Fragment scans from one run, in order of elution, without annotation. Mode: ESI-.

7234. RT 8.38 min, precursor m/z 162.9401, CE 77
strong (>30%): 61.9885
weak (<5%): 62.5575 63.7062 74.6917 102.9527 109.6096 144.8414 157.5555

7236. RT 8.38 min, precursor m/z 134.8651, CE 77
strong (>30%): 134.8657
weak (<5%): 46.3694 66.1925 92.0257 113.4690

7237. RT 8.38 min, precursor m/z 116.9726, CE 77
strong (>30%): 73.0296
medium (5-30%): 99.0090
weak (<5%): 53.0181 114.9933

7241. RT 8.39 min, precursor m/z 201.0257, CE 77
strong (>30%): 59.0139
medium (5-30%): 157.0357 201.0258

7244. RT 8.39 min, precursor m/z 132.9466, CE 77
strong (>30%): 48.1128 53.3174 61.5419 112.6022 114.2745

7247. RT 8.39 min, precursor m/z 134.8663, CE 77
strong (>30%): 134.8656
medium (5-30%): 92.0260
weak (<5%): 75.3278

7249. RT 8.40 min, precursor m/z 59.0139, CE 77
strong (>30%): 59.0138
medium (5-30%): 43.5156

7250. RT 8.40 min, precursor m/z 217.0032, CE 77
strong (>30%): 59.0139 174.9926
medium (5-30%): 217.0025
weak (<5%): 132.9827

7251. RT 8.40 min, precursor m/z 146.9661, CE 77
strong (>30%): 61.9885
medium (5-30%): 45.9935

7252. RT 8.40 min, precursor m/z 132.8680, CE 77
strong (>30%): 132.8681
weak (<5%): 42.6743 48.8887 53.0200 61.8545 68.5561 80.5355 94.2453 100.8172

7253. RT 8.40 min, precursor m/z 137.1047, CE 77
strong (>30%): 137.1047
medium (5-30%): 93.0350
weak (<5%): 52.6939 56.3799 102.5641

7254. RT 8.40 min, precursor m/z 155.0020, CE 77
strong (>30%): 53.7514 68.3746 88.4811 95.3771 101.1850 105.3873 108.6541 121.6170

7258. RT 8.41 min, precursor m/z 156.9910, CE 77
strong (>30%): 59.0140

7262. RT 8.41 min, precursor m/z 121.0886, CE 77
strong (>30%): 121.0887
medium (5-30%): 47.8549 54.3645 56.6500 115.2408

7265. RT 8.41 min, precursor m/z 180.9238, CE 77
strong (>30%): 43.6701 44.5890 47.3146 48.2957 48.5831 83.0253

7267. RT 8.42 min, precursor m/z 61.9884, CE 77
strong (>30%): 61.9885
medium (5-30%): 45.9935

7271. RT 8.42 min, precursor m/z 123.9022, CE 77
strong (>30%): 123.9024
medium (5-30%): 67.6250 69.5675 69.5988 88.1725

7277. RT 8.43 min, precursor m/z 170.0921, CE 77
strong (>30%): 72.0093 153.0655 170.0924
medium (5-30%): 91.8581 127.9337

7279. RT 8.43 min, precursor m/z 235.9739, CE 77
strong (>30%): 59.0140
medium (5-30%): 58.9785 65.9081 222.8914

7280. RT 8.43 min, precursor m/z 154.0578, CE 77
strong (>30%): 47.9995
medium (5-30%): 41.1131 41.2367 41.3565 47.5801 55.8940 57.5836 60.4195

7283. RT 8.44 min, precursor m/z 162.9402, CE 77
strong (>30%): 61.9885
medium (5-30%): 46.0396 124.5477

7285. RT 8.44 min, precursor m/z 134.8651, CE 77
strong (>30%): 134.8657
medium (5-30%): 92.0255
weak (<5%): 118.9698

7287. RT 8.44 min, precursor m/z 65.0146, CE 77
strong (>30%): 65.0147
medium (5-30%): 58.1820

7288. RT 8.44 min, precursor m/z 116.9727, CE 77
strong (>30%): 73.0297
medium (5-30%): 99.0092

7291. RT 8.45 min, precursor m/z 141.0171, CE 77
strong (>30%): 59.0139

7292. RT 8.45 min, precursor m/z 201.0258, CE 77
strong (>30%): 59.0139
medium (5-30%): 157.0368
weak (<5%): 201.0264

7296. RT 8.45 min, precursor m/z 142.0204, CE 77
strong (>30%): 59.0140 60.0173
medium (5-30%): 47.5576 138.6468

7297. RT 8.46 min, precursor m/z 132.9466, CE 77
strong (>30%): 44.9215 103.9716 104.9331

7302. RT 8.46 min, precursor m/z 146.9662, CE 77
strong (>30%): 61.9885
weak (<5%): 45.9936

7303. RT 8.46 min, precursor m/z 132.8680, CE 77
strong (>30%): 132.8681
weak (<5%): 55.5765 61.7916 62.4340 115.6506

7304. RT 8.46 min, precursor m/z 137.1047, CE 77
strong (>30%): 137.1047
medium (5-30%): 93.0463
weak (<5%): 46.9257

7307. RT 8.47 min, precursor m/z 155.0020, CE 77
strong (>30%): 92.7046 114.7347 123.3238 135.6924

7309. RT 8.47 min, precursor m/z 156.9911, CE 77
strong (>30%): 59.0140

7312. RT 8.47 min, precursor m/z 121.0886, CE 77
strong (>30%): 121.0888
medium (5-30%): 56.9279 66.0310 88.0740 92.0237

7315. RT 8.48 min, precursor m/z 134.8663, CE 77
strong (>30%): 134.8656
medium (5-30%): 92.0255
weak (<5%): 67.0761 87.9979

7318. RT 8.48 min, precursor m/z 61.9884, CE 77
strong (>30%): 61.9885
medium (5-30%): 45.9935

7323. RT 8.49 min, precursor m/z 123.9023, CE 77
strong (>30%): 123.9025
medium (5-30%): 72.7194 73.3590 98.6173

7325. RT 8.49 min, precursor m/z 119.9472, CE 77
strong (>30%): 61.9885
medium (5-30%): 63.5240 81.1259 87.5689 94.8719

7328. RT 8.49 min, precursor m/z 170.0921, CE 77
strong (>30%): 72.0093 153.0654 170.0920
medium (5-30%): 47.0906 59.1180 60.2619 74.7598

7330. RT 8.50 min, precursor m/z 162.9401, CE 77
strong (>30%): 61.9885
medium (5-30%): 44.7236 47.2761 49.4134 83.2736 87.5179

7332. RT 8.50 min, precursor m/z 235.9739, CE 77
strong (>30%): 59.0140
medium (5-30%): 65.4356 66.2309 80.3838 151.6012

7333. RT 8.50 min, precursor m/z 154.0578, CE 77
strong (>30%): 47.9995
medium (5-30%): 52.6544 53.0147 53.3478 64.0653 101.3711 129.5643

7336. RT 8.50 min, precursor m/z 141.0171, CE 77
strong (>30%): 59.0140

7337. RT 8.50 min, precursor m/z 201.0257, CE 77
strong (>30%): 59.0140
medium (5-30%): 157.0360 201.0258

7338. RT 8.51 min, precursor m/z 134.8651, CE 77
strong (>30%): 134.8657
medium (5-30%): 92.0257

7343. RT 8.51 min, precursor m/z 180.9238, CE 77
strong (>30%): 83.0256 153.2535
medium (5-30%): 121.8460 151.2381 167.9546

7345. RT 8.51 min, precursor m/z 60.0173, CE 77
strong (>30%): 60.0173

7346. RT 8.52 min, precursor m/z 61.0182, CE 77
strong (>30%): 61.0182

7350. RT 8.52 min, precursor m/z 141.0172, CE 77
strong (>30%): 59.0141 60.0174
medium (5-30%): 71.0182 88.0004

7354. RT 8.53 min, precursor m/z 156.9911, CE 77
strong (>30%): 59.0140

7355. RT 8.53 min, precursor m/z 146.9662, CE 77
strong (>30%): 61.9885
medium (5-30%): 45.9936

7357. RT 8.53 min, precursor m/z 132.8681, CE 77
strong (>30%): 132.8682
weak (<5%): 42.5924 102.7532 103.4258 126.8804

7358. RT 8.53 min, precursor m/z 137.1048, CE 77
strong (>30%): 137.1049
medium (5-30%): 76.9705 93.0237

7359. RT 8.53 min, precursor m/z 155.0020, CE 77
strong (>30%): 44.4650 51.0524 60.4040 64.4345

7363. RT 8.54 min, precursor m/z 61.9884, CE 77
strong (>30%): 61.9885
medium (5-30%): 45.9935

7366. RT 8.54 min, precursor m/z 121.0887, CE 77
strong (>30%): 121.0887
medium (5-30%): 45.2500 70.7926 107.2613

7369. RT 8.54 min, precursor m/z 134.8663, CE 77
strong (>30%): 134.8657
medium (5-30%): 92.0261
weak (<5%): 128.1128

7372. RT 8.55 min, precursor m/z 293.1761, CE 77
strong (>30%): 220.1470 221.1554 236.1049
medium (5-30%): 136.0784

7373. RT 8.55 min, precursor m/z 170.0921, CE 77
strong (>30%): 72.0093 153.0656 170.0930
medium (5-30%): 47.9086 54.9680

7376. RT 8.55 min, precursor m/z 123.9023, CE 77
strong (>30%): 123.9022
medium (5-30%): 40.4645 47.9692 48.8616 93.9625

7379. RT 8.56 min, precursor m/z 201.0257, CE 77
strong (>30%): 59.0139
medium (5-30%): 157.0362 201.0254

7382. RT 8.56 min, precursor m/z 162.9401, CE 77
strong (>30%): 61.9886
medium (5-30%): 41.1108 63.1059 118.9928 144.9602 157.5107

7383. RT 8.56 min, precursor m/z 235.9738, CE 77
strong (>30%): 59.0140
medium (5-30%): 63.9988 68.4583 103.5573 126.3019 134.7206 173.6913

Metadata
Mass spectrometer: Thermo Orbitrap Exploris 240
Run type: pooled QC
This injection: material: Bacterial cells
Study: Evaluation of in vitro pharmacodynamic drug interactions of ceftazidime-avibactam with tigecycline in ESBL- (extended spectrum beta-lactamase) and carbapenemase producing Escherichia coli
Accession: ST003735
